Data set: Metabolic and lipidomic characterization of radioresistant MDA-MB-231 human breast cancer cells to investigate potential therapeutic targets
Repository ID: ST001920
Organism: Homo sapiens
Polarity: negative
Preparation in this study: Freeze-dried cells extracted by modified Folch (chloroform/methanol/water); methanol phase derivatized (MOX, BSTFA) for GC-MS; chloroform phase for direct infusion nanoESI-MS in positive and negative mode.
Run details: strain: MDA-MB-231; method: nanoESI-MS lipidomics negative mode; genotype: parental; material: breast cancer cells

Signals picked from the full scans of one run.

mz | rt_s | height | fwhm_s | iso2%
586.0 | 1 | 8.2e3 | 12 | -
788.2 | 2 | 1.0e4 | 5 | -
582.4 | 2 | 5.9e3 | 9 | -
887.7 | 2 | 6.8e3 | 2 | -
559.1 | 3 | 6.3e3 | 3 | -
565.3 | 3 | 1.1e4 | 1 | -
785.3 | 3 | 6.2e3 | 5 | -
807.9 | 3 | 5.9e3 | 5 | -
564.8 | 3 | 1.1e4 | 6 | -
536.5 | 3 | 8.3e3 | 3 | -
563.1 | 4 | 1.9e4 | 5 | -
561.9 | 4 | 7.0e3 | 9 | -
788.5 | 4 | 9.8e3 | 3 | -
584.1 | 4 | 7.4e3 | 3 | -
585.8 | 4 | 6.3e3 | 3 | -
760.7 | 4 | 6.3e3 | 2 | -
595.2 | 4 | 5.9e3 | 11 | -
759.8 | 4 | 6.3e3 | 3 | -
594.2 | 5 | 8.7e3 | 2 | -
564.5 | 5 | 1.1e4 | 1 | -
565.1 | 5 | 1.2e4 | 3 | -
584.5 | 5 | 1.0e4 | 4 | -
788.2 | 5 | 1.0e4 | 6 | -
747.6 | 5 | 6.5e3 | 4 | -
609.0 | 5 | 7.0e3 | 11 | -
610.2 | 5 | 6.4e3 | 5 | -
787.0 | 5 | 6.1e3 | 2 | -
568.2 | 5 | 6.2e3 | 7 | -
537.0 | 5 | 1.4e4 | 7 | -
584.9 | 6 | 1.2e4 | 2 | -
786.3 | 6 | 1.1e4 | 3 | -
594.1 | 6 | 1.0e4 | 2 | -
566.2 | 6 | 8.3e3 | 7 | -
564.1 | 6 | 1.2e4 | 11 | -
608.3 | 6 | 6.0e3 | 9 | -
760.0 | 6 | 7.4e3 | 9 | -
608.8 | 6 | 6.9e3 | 7 | -
586.5 | 6 | 6.2e3 | 2 | -
759.7 | 6 | 6.9e3 | 6 | -
558.7 | 6 | 6.3e3 | 4 | -
535.2 | 6 | 1.2e4 | 6 | -
787.9 | 6 | 6.0e3 | 1 | -
584.2 | 7 | 8.8e3 | 5 | -
537.3 | 7 | 1.1e4 | 1 | -
565.1 | 7 | 1.1e4 | 3 | -
761.3 | 7 | 6.2e3 | 9 | -
885.6 | 7 | 1.0e4 | 7 | -
509.1 | 7 | 7.0e3 | 7 | -
585.5 | 7 | 9.1e3 | 1 | -
586.9 | 7 | 8.1e3 | 3 | -
534.3 | 8 | 5.9e3 | 4 | -
616.0 | 8 | 5.8e3 | 9 | -
610.1 | 8 | 6.0e3 | 2 | -
536.2 | 8 | 6.4e3 | 1 | -
536.1 | 8 | 7.5e3 | 10 | -
786.0 | 8 | 1.0e4 | 6 | -
584.3 | 8 | 8.9e3 | 7 | -
586.4 | 8 | 7.1e3 | 3 | -
760.4 | 9 | 8.5e3 | 9 | -
578.0 | 9 | 6.2e3 | 10 | -
559.0 | 9 | 7.2e3 | 7 | -
560.6 | 9 | 6.3e3 | 1 | -
559.1 | 9 | 6.8e3 | 11 | -
885.6 | 9 | 9.4e3 | 5 | -
584.7 | 10 | 1.2e4 | 4 | -
536.6 | 10 | 9.0e3 | 1 | -
565.1 | 10 | 1.2e4 | 5 | -
594.4 | 10 | 1.0e4 | 2 | -
787.2 | 10 | 7.2e3 | 11 | -
582.4 | 10 | 6.5e3 | 9 | -
760.3 | 10 | 8.1e3 | 9 | -
563.6 | 10 | 1.3e4 | 1 | -
535.3 | 10 | 1.1e4 | 3 | -
562.3 | 10 | 9.6e3 | 4 | -
561.5 | 10 | 6.3e3 | 1 | -
610.1 | 10 | 6.3e3 | 2 | -
534.5 | 10 | 6.7e3 | 1 | -
596.3 | 10 | 6.3e3 | 6 | -
536.2 | 11 | 8.3e3 | 8 | -
594.2 | 11 | 1.0e4 | 7 | -
561.2 | 11 | 8.0e3 | 10 | -
509.1 | 11 | 6.3e3 | 6 | -
887.8 | 11 | 5.9e3 | 3 | -
563.1 | 11 | 1.9e4 | 9 | -
539.1 | 11 | 6.1e3 | 6 | -
566.2 | 11 | 7.8e3 | 5 | -
537.1 | 12 | 1.4e4 | 5 | -
886.6 | 12 | 6.2e3 | 8 | -
536.7 | 12 | 9.6e3 | 1 | -
561.3 | 12 | 8.2e3 | 7 | -
562.1 | 12 | 7.4e3 | 10 | -
578.2 | 12 | 6.2e3 | 9 | -
587.0 | 12 | 8.2e3 | 6 | -
788.0 | 12 | 7.3e3 | 3 | -
786.1 | 12 | 1.1e4 | 8 | -
747.6 | 12 | 6.2e3 | 4 | -
608.9 | 12 | 6.5e3 | 3 | -
537.2 | 12 | 1.4e4 | 1 | -
558.9 | 12 | 6.9e3 | 1 | -
565.9 | 13 | 6.0e3 | 2 | -
609.9 | 13 | 5.8e3 | 15 | -
535.0 | 13 | 1.0e4 | 7 | -
535.3 | 13 | 9.7e3 | 1 | -
887.6 | 13 | 7.0e3 | 6 | -
539.1 | 13 | 6.0e3 | 5 | -
786.1 | 13 | 1.1e4 | 11 | -
564.5 | 13 | 9.5e3 | 1 | -
610.4 | 13 | 6.3e3 | 15 | -
807.9 | 13 | 6.1e3 | 11 | -
885.5 | 13 | 7.1e3 | 3 | -
585.0 | 14 | 1.5e4 | 18 | -
786.8 | 14 | 7.6e3 | 5 | -
565.1 | 14 | 1.3e4 | 5 | -
584.5 | 14 | 1.1e4 | 2 | -
566.1 | 14 | 7.7e3 | 5 | -
594.2 | 14 | 9.7e3 | 5 | -
565.6 | 14 | 8.2e3 | 1 | -
587.0 | 14 | 8.4e3 | 8 | -
608.3 | 14 | 6.4e3 | 17 | -
537.0 | 15 | 1.4e4 | 6 | -
885.8 | 15 | 6.1e3 | 1 | -
536.2 | 15 | 9.3e3 | 8 | -
563.1 | 15 | 2.0e4 | 5 | -
509.2 | 15 | 6.1e3 | 4 | -
564.2 | 15 | 1.2e4 | 13 | -
561.0 | 15 | 8.0e3 | 2 | -
565.1 | 15 | 1.1e4 | 2 | -
562.0 | 15 | 7.6e3 | 7 | -
616.1 | 15 | 5.9e3 | 14 | -
537.3 | 15 | 1.2e4 | 3 | -
562.4 | 15 | 9.1e3 | 4 | -
885.6 | 15 | 8.3e3 | 5 | -
535.1 | 16 | 1.1e4 | 12 | -
747.6 | 16 | 6.1e3 | 4 | -
563.8 | 16 | 9.0e3 | 2 | -
787.9 | 16 | 6.7e3 | 2 | -
887.6 | 16 | 7.0e3 | 3 | -
616.2 | 16 | 5.9e3 | 6 | -
566.2 | 16 | 8.2e3 | 11 | -
564.7 | 16 | 9.6e3 | 2 | -
608.9 | 17 | 6.5e3 | 5 | -
560.8 | 17 | 6.8e3 | 1 | -
788.3 | 17 | 1.0e4 | 11 | -
788.5 | 17 | 1.0e4 | 13 | -
584.2 | 17 | 8.3e3 | 9 | -
562.4 | 17 | 8.6e3 | 3 | -
760.1 | 17 | 7.3e3 | 3 | -
594.2 | 17 | 1.1e4 | 6 | -
586.8 | 17 | 8.3e3 | 7 | -
559.0 | 17 | 7.1e3 | 3 | -
563.1 | 18 | 1.8e4 | 3 | -
565.1 | 18 | 1.2e4 | 4 | -
887.6 | 18 | 7.3e3 | 3 | -
596.2 | 18 | 6.0e3 | 12 | -
785.8 | 18 | 1.1e4 | 6 | -
610.2 | 18 | 5.8e3 | 2 | -
560.9 | 18 | 7.6e3 | 4 | -
562.6 | 18 | 1.0e4 | 1 | -
747.6 | 19 | 6.3e3 | 3 | -
584.9 | 19 | 1.2e4 | 1 | -
565.9 | 19 | 6.9e3 | 4 | -
509.1 | 19 | 6.2e3 | 5 | -
608.8 | 19 | 5.9e3 | 5 | -
885.6 | 19 | 1.0e4 | 6 | -
561.5 | 19 | 6.6e3 | 1 | -
595.3 | 19 | 6.1e3 | 9 | -
564.1 | 20 | 1.1e4 | 7 | -
559.1 | 20 | 7.0e3 | 4 | -
584.7 | 20 | 1.3e4 | 7 | -
562.0 | 20 | 7.3e3 | 7 | -
887.6 | 20 | 6.2e3 | 4 | -
565.1 | 20 | 1.2e4 | 10 | -
563.8 | 20 | 9.9e3 | 4 | -
564.5 | 20 | 9.5e3 | 1 | -
760.3 | 20 | 8.5e3 | 11 | -
565.3 | 20 | 1.1e4 | 1 | -
561.1 | 21 | 8.3e3 | 3 | -
537.0 | 21 | 1.3e4 | 7 | -
609.1 | 21 | 7.1e3 | 21 | -
594.2 | 21 | 9.9e3 | 4 | -
586.9 | 21 | 9.3e3 | 6 | -
586.2 | 21 | 8.5e3 | 16 | -
561.6 | 21 | 6.1e3 | 1 | -
863.7 | 21 | 6.3e3 | 4 | -
536.2 | 22 | 7.1e3 | 11 | -
561.1 | 22 | 7.6e3 | 2 | -
788.4 | 22 | 1.0e4 | 10 | -
788.9 | 22 | 7.2e3 | 2 | -
565.3 | 23 | 1.2e4 | 2 | -
760.4 | 23 | 8.5e3 | 9 | -
558.7 | 23 | 6.1e3 | 8 | -
536.4 | 23 | 6.0e3 | 3 | -
561.3 | 23 | 7.6e3 | 1 | -
747.6 | 23 | 6.1e3 | 4 | -
562.0 | 23 | 7.7e3 | 7 | -
559.1 | 23 | 6.5e3 | 3 | -
609.2 | 23 | 6.1e3 | 6 | -
616.0 | 24 | 6.0e3 | 4 | -
594.2 | 24 | 1.0e4 | 7 | -
566.1 | 24 | 7.2e3 | 10 | -
509.0 | 24 | 6.1e3 | 11 | -
562.6 | 24 | 1.5e4 | 2 | -
785.7 | 24 | 9.7e3 | 6 | -
564.8 | 24 | 8.1e3 | 1 | -
585.6 | 24 | 6.4e3 | 2 | -
564.1 | 25 | 1.2e4 | 7 | -
586.7 | 25 | 7.6e3 | 2 | -
585.9 | 25 | 8.0e3 | 9 | -
788.1 | 25 | 8.9e3 | 5 | -
887.6 | 25 | 6.6e3 | 6 | -
535.1 | 25 | 1.1e4 | 14 | -
536.0 | 25 | 7.2e3 | 6 | -
584.7 | 25 | 1.2e4 | 1 | -
759.9 | 25 | 6.4e3 | 3 | -
610.2 | 25 | 6.3e3 | 9 | -
536.6 | 26 | 9.9e3 | 2 | -
787.6 | 26 | 6.1e3 | 10 | -
785.9 | 26 | 1.1e4 | 9 | -
885.7 | 26 | 8.6e3 | 3 | -
785.3 | 27 | 6.7e3 | 7 | -
760.3 | 27 | 8.4e3 | 10 | -
760.5 | 27 | 6.9e3 | 2 | -
587.2 | 27 | 6.8e3 | 2 | -
558.9 | 27 | 7.1e3 | 9 | -
584.1 | 27 | 6.6e3 | 6 | -
586.5 | 27 | 6.2e3 | 2 | -
537.2 | 27 | 1.4e4 | 3 | -
535.3 | 27 | 1.0e4 | 2 | -
564.1 | 27 | 9.9e3 | 1 | -
786.2 | 28 | 1.1e4 | 24 | -
747.6 | 28 | 6.8e3 | 6 | -
609.2 | 28 | 6.0e3 | 2 | -
594.4 | 28 | 8.8e3 | 2 | -
609.0 | 28 | 7.1e3 | 12 | -
885.7 | 28 | 8.2e3 | 1 | -
585.6 | 28 | 6.9e3 | 1 | -
586.6 | 28 | 8.4e3 | 10 | -
584.2 | 28 | 8.2e3 | 5 | -
565.1 | 28 | 1.1e4 | 6 | -
786.8 | 28 | 9.9e3 | 16 | -
562.2 | 29 | 8.6e3 | 11 | -
586.3 | 29 | 7.4e3 | 10 | -
595.2 | 29 | 5.9e3 | 12 | -
788.4 | 29 | 8.9e3 | 3 | -
562.7 | 29 | 1.4e4 | 2 | -
536.2 | 29 | 8.1e3 | 19 | -
587.1 | 29 | 7.8e3 | 1 | -
564.1 | 29 | 1.1e4 | 2 | -
585.2 | 29 | 1.2e4 | 5 | -
534.7 | 29 | 9.5e3 | 1 | -
885.6 | 30 | 9.1e3 | 12 | -
561.0 | 30 | 8.1e3 | 8 | -
760.1 | 30 | 7.5e3 | 10 | -
582.8 | 30 | 5.9e3 | 13 | -
566.1 | 30 | 8.7e3 | 17 | -
835.6 | 30 | 5.9e3 | 7 | -
887.6 | 31 | 7.5e3 | 5 | -
584.6 | 31 | 1.0e4 | 5 | -
594.2 | 31 | 9.9e3 | 6 | -
536.1 | 31 | 6.8e3 | 9 | -
559.0 | 31 | 6.7e3 | 11 | -
593.9 | 31 | 8.7e3 | 3 | -
566.4 | 31 | 7.2e3 | 2 | -
560.8 | 31 | 6.8e3 | 5 | -
785.2 | 31 | 5.9e3 | 8 | -
611.0 | 31 | 5.9e3 | 11 | -
585.0 | 31 | 1.4e4 | 28 | -
562.5 | 31 | 8.5e3 | 2 | -
564.7 | 31 | 8.8e3 | 3 | -
760.0 | 31 | 6.8e3 | 1 | -
563.9 | 32 | 1.0e4 | 4 | -
885.6 | 32 | 9.7e3 | 3 | -
564.2 | 32 | 1.1e4 | 4 | -
610.4 | 32 | 6.4e3 | 23 | -
563.3 | 32 | 1.5e4 | 1 | -
886.6 | 32 | 6.1e3 | 4 | -
608.3 | 32 | 5.9e3 | 13 | -
592.2 | 32 | 5.9e3 | 12 | -
562.1 | 32 | 7.7e3 | 8 | -
558.6 | 32 | 6.0e3 | 3 | -
584.3 | 32 | 9.2e3 | 3 | -
788.0 | 32 | 7.7e3 | 5 | -
561.1 | 33 | 8.8e3 | 12 | -
561.3 | 33 | 6.4e3 | 3 | -
760.3 | 33 | 7.9e3 | 16 | -
787.4 | 33 | 6.6e3 | 5 | -
565.1 | 34 | 1.3e4 | 5 | -
760.8 | 34 | 6.6e3 | 5 | -
609.2 | 34 | 6.1e3 | 3 | -
537.3 | 34 | 1.2e4 | 2 | -
564.3 | 34 | 1.3e4 | 5 | -
788.5 | 34 | 9.5e3 | 9 | -
586.8 | 34 | 7.7e3 | 1 | -
747.6 | 34 | 6.0e3 | 5 | -
537.1 | 34 | 1.4e4 | 20 | -
509.2 | 34 | 6.2e3 | 11 | -
587.6 | 35 | 6.0e3 | 3 | -
563.2 | 35 | 1.9e4 | 1 | -
785.5 | 35 | 8.3e3 | 2 | -
608.5 | 35 | 6.1e3 | 3 | -
586.7 | 35 | 7.3e3 | 4 | -
863.7 | 35 | 5.9e3 | 6 | -
609.1 | 35 | 6.2e3 | 1 | -
565.1 | 35 | 1.2e4 | 10 | -
596.2 | 35 | 6.1e3 | 9 | -
610.3 | 36 | 6.3e3 | 6 | -
535.0 | 36 | 1.1e4 | 9 | -
785.5 | 36 | 7.1e3 | 1 | -
787.1 | 36 | 8.8e3 | 20 | -
561.7 | 36 | 5.9e3 | 5 | -
539.1 | 36 | 5.9e3 | 5 | -
561.1 | 37 | 7.8e3 | 7 | -
536.5 | 37 | 7.2e3 | 2 | -
566.2 | 37 | 8.3e3 | 7 | -
586.9 | 37 | 8.6e3 | 17 | -
786.0 | 37 | 1.2e4 | 15 | -
584.5 | 37 | 1.1e4 | 6 | -
561.4 | 37 | 6.3e3 | 2 | -
608.3 | 37 | 6.2e3 | 8 | -
587.3 | 38 | 6.8e3 | 1 | -
594.2 | 38 | 1.1e4 | 8 | -
564.8 | 38 | 9.2e3 | 2 | -
885.8 | 38 | 8.7e3 | 1 | -
559.0 | 38 | 6.5e3 | 10 | -
586.6 | 38 | 6.3e3 | 2 | -
747.6 | 38 | 6.3e3 | 3 | -
564.1 | 39 | 1.1e4 | 8 | -
594.4 | 39 | 8.2e3 | 2 | -
537.1 | 39 | 1.3e4 | 6 | -
788.0 | 39 | 7.9e3 | 3 | -
562.1 | 39 | 7.9e3 | 9 | -
585.0 | 39 | 1.2e4 | 6 | -
563.9 | 39 | 9.9e3 | 3 | -
610.2 | 39 | 6.0e3 | 7 | -
609.0 | 40 | 7.2e3 | 7 | -
563.8 | 40 | 7.5e3 | 1 | -
747.6 | 40 | 6.5e3 | 4 | -
568.2 | 40 | 6.0e3 | 4 | -
787.1 | 41 | 9.5e3 | 13 | -
585.7 | 41 | 9.4e3 | 9 | -
788.6 | 41 | 9.2e3 | 3 | -
586.7 | 41 | 7.3e3 | 1 | -
786.2 | 41 | 1.1e4 | 3 | -
564.7 | 41 | 8.7e3 | 3 | -
586.2 | 41 | 6.8e3 | 7 | -
785.4 | 41 | 6.5e3 | 2 | -
539.1 | 41 | 6.0e3 | 6 | -
537.1 | 41 | 1.3e4 | 4 | -
863.7 | 41 | 6.3e3 | 5 | -
586.8 | 41 | 7.9e3 | 8 | -
788.4 | 41 | 1.0e4 | 8 | -
887.7 | 41 | 6.8e3 | 8 | 25
616.1 | 41 | 5.9e3 | 9 | -
760.4 | 42 | 8.0e3 | 9 | -
561.1 | 42 | 7.6e3 | 5 | -
535.1 | 42 | 1.2e4 | 9 | -
760.0 | 42 | 7.3e3 | 12 | -
566.2 | 42 | 6.9e3 | 4 | -
785.4 | 42 | 6.7e3 | 2 | -
561.6 | 42 | 5.9e3 | 3 | -
887.6 | 42 | 7.3e3 | 4 | -
608.2 | 42 | 5.9e3 | 5 | -
558.8 | 43 | 6.7e3 | 3 | -
584.8 | 43 | 1.3e4 | 10 | -
594.2 | 43 | 1.0e4 | 8 | -
564.9 | 43 | 9.9e3 | 2 | -
887.6 | 43 | 7.9e3 | 8 | -
788.3 | 44 | 9.5e3 | 9 | -
885.7 | 44 | 8.8e3 | 2 | -
610.5 | 44 | 6.0e3 | 15 | -
786.8 | 44 | 8.0e3 | 5 | -
609.0 | 44 | 7.3e3 | 6 | -
561.9 | 44 | 7.2e3 | 14 | -
747.6 | 44 | 5.8e3 | 4 | -
885.6 | 44 | 9.9e3 | 16 | -
559.1 | 44 | 7.2e3 | 12 | -
565.2 | 44 | 1.1e4 | 6 | -
536.2 | 44 | 7.1e3 | 11 | -
586.9 | 44 | 7.9e3 | 9 | -
786.4 | 44 | 1.1e4 | 16 | -
536.6 | 44 | 7.8e3 | 1 | -
578.3 | 44 | 5.9e3 | 9 | -
788.1 | 45 | 7.3e3 | 3 | -
565.9 | 45 | 7.2e3 | 3 | -
535.3 | 45 | 9.0e3 | 1 | -
562.4 | 45 | 8.9e3 | 1 | -
785.5 | 45 | 7.8e3 | 2 | -
559.2 | 45 | 7.0e3 | 1 | -
863.6 | 45 | 6.3e3 | 7 | -
584.3 | 45 | 9.8e3 | 6 | -
760.6 | 45 | 6.8e3 | 7 | -
560.9 | 45 | 6.3e3 | 5 | -
563.0 | 46 | 1.9e4 | 31 | -
539.1 | 46 | 5.8e3 | 7 | -
565.1 | 46 | 1.1e4 | 7 | -
594.4 | 46 | 8.3e3 | 1 | -
747.6 | 46 | 6.3e3 | 2 | -
585.9 | 46 | 7.7e3 | 11 | -
610.4 | 46 | 6.3e3 | 13 | -
785.2 | 46 | 5.9e3 | 7 | -
